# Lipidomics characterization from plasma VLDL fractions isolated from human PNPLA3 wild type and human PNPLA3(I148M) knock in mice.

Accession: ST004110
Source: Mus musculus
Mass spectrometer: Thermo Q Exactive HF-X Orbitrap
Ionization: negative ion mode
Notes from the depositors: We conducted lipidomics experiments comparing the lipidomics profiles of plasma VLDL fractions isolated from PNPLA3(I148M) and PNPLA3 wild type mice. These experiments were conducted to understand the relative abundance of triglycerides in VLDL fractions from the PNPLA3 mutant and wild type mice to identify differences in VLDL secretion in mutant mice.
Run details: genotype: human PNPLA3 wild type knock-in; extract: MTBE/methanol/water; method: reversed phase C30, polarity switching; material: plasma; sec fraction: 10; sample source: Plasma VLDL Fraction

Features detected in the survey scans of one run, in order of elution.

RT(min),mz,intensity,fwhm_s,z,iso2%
11.44,466.945,8.0e4,15,-,-
11.44,483.443,7.9e4,14,-,-
11.46,259.936,6.6e4,6,-,-
11.46,634.881,5.3e4,7,-,-
11.47,616.870,6.6e4,19,-,-
11.49,325.184,8.4e4,6,-,-
11.51,376.068,7.9e4,30,-,-
11.53,610.843,7.5e4,11,-,-
11.53,552.942,6.2e4,8,-,-
11.56,248.730,1.4e5,25,-,-
11.56,330.112,7.7e4,13,-,-
11.57,208.073,6.3e4,10,-,-
11.57,642.807,5.4e4,6,-,-
11.59,262.990,8.8e4,34,-,-
11.59,758.943,6.9e4,8,-,-
11.60,249.964,7.9e4,9,-,-
11.62,247.795,8.8e4,11,-,-
11.62,299.098,8.0e4,23,-,-
11.62,250.981,7.7e4,15,-,-
11.62,439.416,5.3e4,7,-,-
11.63,343.124,9.0e4,18,-,-
11.63,756.946,6.9e4,21,-,-
11.63,316.961,5.7e4,6,-,-
11.63,500.906,5.6e4,9,-,-
11.65,243.061,8.8e4,46,-,-
11.66,838.949,1.1e5,68,-,-
11.66,294.954,7.9e4,12,-,-
11.68,248.829,1.1e5,7,-,-
11.68,372.128,7.7e4,13,-,-
11.71,325.184,8.3e4,12,-,-
11.71,259.936,6.4e4,8,-,-
11.74,224.955,1.4e5,26,-,-
11.75,253.145,6.3e4,13,-,-
11.77,552.943,8.1e4,8,-,-
11.77,500.907,7.5e4,6,-,-
11.78,456.898,5.4e4,7,-,-
11.79,224.959,1.0e5,16,-,-
11.79,245.989,7.6e4,20,-,-
11.79,582.909,6.7e4,4,-,-
11.81,346.997,7.6e4,14,-,-
